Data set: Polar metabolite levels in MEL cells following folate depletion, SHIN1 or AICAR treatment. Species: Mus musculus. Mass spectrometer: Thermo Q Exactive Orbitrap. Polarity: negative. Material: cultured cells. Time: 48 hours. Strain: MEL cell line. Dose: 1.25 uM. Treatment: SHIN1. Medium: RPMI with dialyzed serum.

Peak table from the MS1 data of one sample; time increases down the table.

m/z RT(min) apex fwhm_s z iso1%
274.025 7.36 1.3e5 9 - -
117.004 7.36 1.1e5 9 - -
367.052 7.40 9.0e5 9 - -
275.021 7.40 8.2e5 11 - -
387.037 7.40 7.0e5 11 - -
71.014 7.40 4.9e5 16 - -
289.020 7.40 4.4e5 27 - -
303.035 7.40 3.1e5 14 - -
277.056 7.40 3.1e5 25 - -
88.988 7.40 2.7e5 16 - -
160.025 7.40 2.7e5 18 - -
104.035 7.40 2.5e5 11 - -
332.062 7.40 1.9e5 23 - -
123.902 7.40 1.7e5 21 - -
504.079 7.40 1.1e5 6 1 10
283.057 7.44 9.0e5 14 1 15
349.022 7.44 6.8e5 11 - -
388.052 7.44 4.3e5 11 1 21
113.996 7.44 4.2e5 7 - -
361.022 7.44 2.5e5 9 - -
363.038 7.44 2.3e5 11 - -
333.027 7.44 2.0e5 11 - -
217.016 7.44 2.0e5 14 - -
121.029 7.44 1.3e5 14 - -
169.025 7.44 1.2e5 23 - -
187.097 7.44 1.1e5 9 - -
142.051 7.44 9.9e4 16 - -
256.993 7.44 9.4e4 9 - -
273.072 7.44 6.9e4 11 - -
390.036 7.48 7.6e5 9 - -
85.029 7.48 7.3e5 18 - -
294.993 7.48 5.3e5 14 - -
335.042 7.48 5.3e5 11 - -
99.020 7.48 5.1e5 11 - -
372.971 7.48 4.5e5 9 - -
345.027 7.48 3.4e5 11 - -
237.124 7.48 2.0e5 18 - -
220.046 7.48 1.9e5 11 - -
334.046 7.48 1.5e5 9 - -
98.025 7.48 1.3e5 16 - -
379.032 7.48 1.1e5 11 - -
281.248 7.48 1.1e5 16 - -
131.046 7.48 1.1e5 11 - -
213.001 7.48 1.0e5 9 - -
409.043 7.48 1.0e5 9 - -
429.011 7.48 9.1e4 9 - -
341.036 7.48 8.4e4 9 - -
137.104 7.48 8.2e4 14 - -
262.056 7.48 5.8e4 9 - -
259.093 7.52 5.8e5 14 - -
397.062 7.52 3.5e5 9 - -
447.058 7.52 2.6e5 9 - -
172.958 7.52 2.3e5 14 - -
374.053 7.52 2.3e5 9 - -
439.073 7.52 2.0e5 9 - -
204.027 7.52 1.7e5 9 - -
293.996 7.52 1.5e5 9 - -
103.999 7.52 1.3e5 14 - -
175.035 7.52 1.3e5 14 - -
144.006 7.52 1.3e5 14 - -
288.072 7.52 1.2e5 25 - -
135.971 7.52 1.2e5 14 - -
389.036 7.52 1.0e5 9 - -
100.040 7.52 8.6e4 16 - -
263.029 7.52 7.5e4 9 - -
258.061 7.52 6.9e4 11 - -
109.040 7.52 6.1e4 9 - -
120.066 7.52 5.7e4 9 - -
304.035 7.55 8.4e5 9 - -
320.062 7.55 7.6e5 39 - -
364.082 7.55 5.6e5 14 - -
361.058 7.55 5.4e5 7 - -
285.072 7.55 4.8e5 23 - -
144.030 7.55 4.5e5 16 - -
215.019 7.55 3.8e5 14 - -
76.970 7.55 3.1e5 21 - -
375.074 7.55 2.7e5 9 - -
209.030 7.55 2.4e5 21 - -
319.047 7.55 1.9e5 9 - -
263.021 7.55 1.4e5 9 - -
90.971 7.55 1.3e5 18 - -
185.056 7.55 1.2e5 14 - -
116.959 7.55 1.2e5 14 - -
265.056 7.55 1.1e5 9 - -
134.047 7.55 1.1e5 14 - -
158.993 7.55 9.7e4 11 - -
371.047 7.55 8.8e4 9 - -
136.033 7.55 7.2e4 9 - -
288.053 7.59 8.2e5 9 - -
114.019 7.59 6.2e5 18 - -
189.021 7.59 5.7e5 16 - -
784.153 7.59 3.5e5 14 - -
171.030 7.59 3.2e5 32 - -
189.090 7.59 2.4e5 16 - -
391.571 7.59 1.9e5 11 - -
299.040 7.59 1.9e5 11 - -
202.048 7.59 1.6e5 9 - -
317.032 7.59 1.5e5 9 - -
212.075 7.59 1.5e5 16 - -
176.056 7.59 1.2e5 11 - -
259.026 7.59 1.2e5 9 - -
153.019 7.63 7.0e5 9 - -
95.980 7.63 2.8e5 53 - -
233.047 7.63 1.6e5 23 - -
192.051 7.63 1.0e5 21 - -
255.005 7.63 1.0e5 18 - -
104.990 7.67 7.9e5 9 - -
297.046 7.67 4.6e5 16 - -
105.008 7.67 4.2e5 9 - -
219.016 7.67 2.8e5 9 - -
218.946 7.67 1.4e5 16 - -
330.979 7.71 7.1e5 14 - -
72.993 7.71 6.9e5 16 - -
211.046 7.71 5.5e5 9 - -
131.015 7.71 5.1e5 23 - -
333.045 7.71 3.7e5 30 - -
207.996 7.71 1.9e5 23 - -
146.975 7.71 1.9e5 14 - -
105.281 7.71 1.8e5 11 - -
104.498 7.71 1.3e5 14 - -
160.977 7.71 1.1e5 14 - -
105.031 7.74 5.7e5 14 - -
105.027 7.74 5.5e5 11 - -
105.026 7.74 5.4e5 11 - -
119.035 7.74 5.2e5 11 - -
105.008 7.74 3.7e5 9 - -
179.056 7.74 2.4e5 30 - -
219.049 7.74 2.2e5 18 - -
214.036 7.74 2.1e5 18 - -
219.117 7.74 1.9e5 14 - -
105.000 7.74 1.9e5 11 - -
101.005 7.74 1.4e5 21 - -
318.046 7.78 5.0e5 16 - -
105.011 7.78 4.4e5 16 - -
149.045 7.78 3.4e5 14 - -
164.986 7.78 2.7e5 18 - -
328.078 7.78 2.7e5 18 - -
157.123 7.78 1.4e5 37 - -
208.993 7.82 7.1e5 14 - -
240.014 7.82 5.8e5 14 - -
216.051 7.82 3.2e5 30 - -
193.046 7.82 2.2e5 11 - -
291.035 7.82 1.7e5 14 - -
466.100 7.82 1.7e5 9 - -
277.056 7.82 1.6e5 32 - -
186.040 7.82 8.5e4 18 - -
320.043 7.86 6.8e5 14 - -
85.029 7.86 4.7e5 32 - -
127.040 7.86 4.7e5 14 - -
388.052 7.86 4.1e5 14 1 25
297.009 7.86 3.8e5 23 - -
294.083 7.86 3.4e5 16 - -
346.046 7.86 2.9e5 9 - -
403.060 7.86 2.6e5 18 - -
319.047 7.86 2.5e5 16 - -
290.032 7.86 2.0e5 16 - -
375.074 7.86 1.5e5 11 - -
286.970 7.86 1.5e5 14 - -
91.022 7.86 8.1e4 14 - -
283.264 7.86 7.6e4 9 - -
247.026 7.90 3.2e5 16 - -
172.958 7.90 2.6e5 18 - -
237.124 7.90 2.3e5 30 - -
259.026 7.90 2.0e5 16 - -
189.051 7.90 2.0e5 14 - -
275.021 7.90 2.0e5 21 - -
322.058 7.90 1.8e5 18 - -
189.040 7.90 1.4e5 14 - -
141.019 7.90 1.3e5 14 - -
316.048 7.90 1.2e5 18 - -
337.004 7.90 1.1e5 11 - -
203.019 7.90 1.1e5 18 - -
434.075 7.90 1.0e5 9 - -
100.040 7.90 9.4e4 9 - -
354.093 7.90 9.2e4 14 - -
144.975 7.90 8.5e4 11 - -
139.999 7.90 7.6e4 16 - -
235.046 7.90 7.4e4 14 - -
349.068 7.90 6.7e4 11 - -
102.056 7.90 6.6e4 9 - -
140.035 7.90 6.4e4 9 - -
420.145 7.90 6.2e4 9 - -
74.025 7.90 6.2e4 14 - -
407.064 7.90 6.1e4 11 - -
245.030 7.93 6.7e5 14 - -
425.057 7.93 4.7e5 11 - -
304.048 7.93 4.6e5 18 - -
144.006 7.93 3.7e5 21 - -
151.996 7.93 3.6e5 18 - -
215.019 7.93 2.3e5 16 - -
323.062 7.93 2.1e5 21 - -
103.999 7.93 1.8e5 23 - -
145.050 7.93 1.5e5 9 - -
130.022 7.93 1.5e5 11 - -
229.035 7.93 1.4e5 21 - -
292.036 7.93 1.2e5 21 - -
303.051 7.93 1.2e5 16 - -
146.046 7.93 1.1e5 21 - -
443.067 7.93 8.9e4 9 - -
125.035 7.93 7.4e4 14 - -
